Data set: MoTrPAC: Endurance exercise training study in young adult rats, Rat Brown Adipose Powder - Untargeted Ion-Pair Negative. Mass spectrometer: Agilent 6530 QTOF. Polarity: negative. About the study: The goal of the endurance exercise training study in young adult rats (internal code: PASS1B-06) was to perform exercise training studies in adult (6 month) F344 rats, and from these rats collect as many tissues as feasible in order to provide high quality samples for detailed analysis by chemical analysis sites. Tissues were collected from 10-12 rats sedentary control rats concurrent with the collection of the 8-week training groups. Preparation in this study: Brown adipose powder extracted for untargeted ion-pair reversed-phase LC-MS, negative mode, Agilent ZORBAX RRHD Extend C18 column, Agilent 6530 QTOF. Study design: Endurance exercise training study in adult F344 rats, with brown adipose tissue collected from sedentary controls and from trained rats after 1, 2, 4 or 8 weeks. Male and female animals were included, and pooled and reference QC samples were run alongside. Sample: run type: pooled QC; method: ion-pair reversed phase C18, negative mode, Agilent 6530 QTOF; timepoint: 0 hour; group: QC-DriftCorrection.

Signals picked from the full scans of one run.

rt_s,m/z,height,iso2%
77,299.104,4.2e3,-
77,223.933,2.0e3,-
78,304.071,4.6e3,-
78,622.185,4.1e3,-
78,339.063,3.8e3,-
78,81.954,3.3e3,-
78,298.114,2.5e3,-
78,791.228,2.2e3,-
78,111.947,2.2e3,-
78,394.104,2.1e3,-
78,666.212,2.0e3,-
79,643.248,9.3e3,-
79,768.258,9.2e3,-
79,905.383,8.9e3,-
79,466.124,8.2e3,-
79,468.138,2.1e3,-
80,310.126,9.0e3,-
80,261.132,8.6e3,-
80,642.231,8.6e3,-
80,366.109,7.3e3,-
80,118.052,6.3e3,-
80,277.059,4.6e3,-
80,174.089,3.9e3,-
80,845.346,3.5e3,-
80,131.082,3.3e3,-
80,454.137,2.9e3,-
80,577.153,2.4e3,-
80,669.204,2.2e3,-
80,628.177,1.9e3,-
81,327.124,8.3e3,-
81,1045.009,6.5e3,-
81,166.030,4.6e3,-
81,396.121,4.3e3,-
81,472.179,3.6e3,-
81,189.089,3.1e3,-
81,334.082,2.5e3,-
82,283.115,5.4e3,-
82,796.284,2.3e3,-
83,59.015,6.5e3,-
83,98.008,6.1e3,-
83,271.106,5.2e3,-
83,114.057,4.9e3,-
83,169.009,3.6e3,-
83,139.986,3.0e3,-
83,368.157,2.4e3,-
83,341.111,2.3e3,-
83,212.066,2.0e3,-
84,552.169,6.8e3,-
84,313.130,5.5e3,-
84,307.074,3.9e3,-
84,303.131,3.1e3,-
85,168.044,6.3e3,-
85,121.089,6.1e3,-
85,383.098,3.5e3,-
85,506.145,3.2e3,-
85,103.041,2.7e3,-
85,214.182,2.7e3,-
85,715.166,2.6e3,-
85,637.214,2.5e3,-
85,425.145,2.2e3,-
85,778.235,2.2e3,-
85,474.140,2.1e3,-
85,689.210,2.0e3,-
85,448.094,2.0e3,-
86,464.097,9.0e3,-
86,299.138,7.8e3,-
86,605.116,7.0e3,-
86,359.158,4.9e3,-
86,647.162,4.0e3,-
86,788.186,3.6e3,-
86,142.999,3.6e3,-
86,486.079,3.6e3,-
86,112.988,3.5e3,-
86,243.080,2.8e3,-
86,269.123,2.3e3,-
86,289.070,2.0e3,-
86,595.172,1.9e3,-
87,279.073,8.1e3,-
87,406.150,4.0e3,-
87,99.009,3.0e3,-
87,388.177,2.7e3,-
87,810.164,2.5e3,-
87,643.069,2.4e3,-
87,313.011,2.3e3,-
87,436.057,2.2e3,-
87,452.070,2.0e3,-
87,408.151,2.0e3,-
88,173.009,5.9e3,-
88,198.075,5.5e3,-
88,349.092,4.8e3,-
88,292.034,4.6e3,-
88,331.119,4.3e3,-
88,413.126,3.5e3,-
88,412.117,3.1e3,-
88,442.074,2.6e3,-
88,343.162,2.6e3,-
88,611.144,2.4e3,-
88,232.012,2.2e3,-
88,351.088,2.2e3,-
88,260.150,2.1e3,-
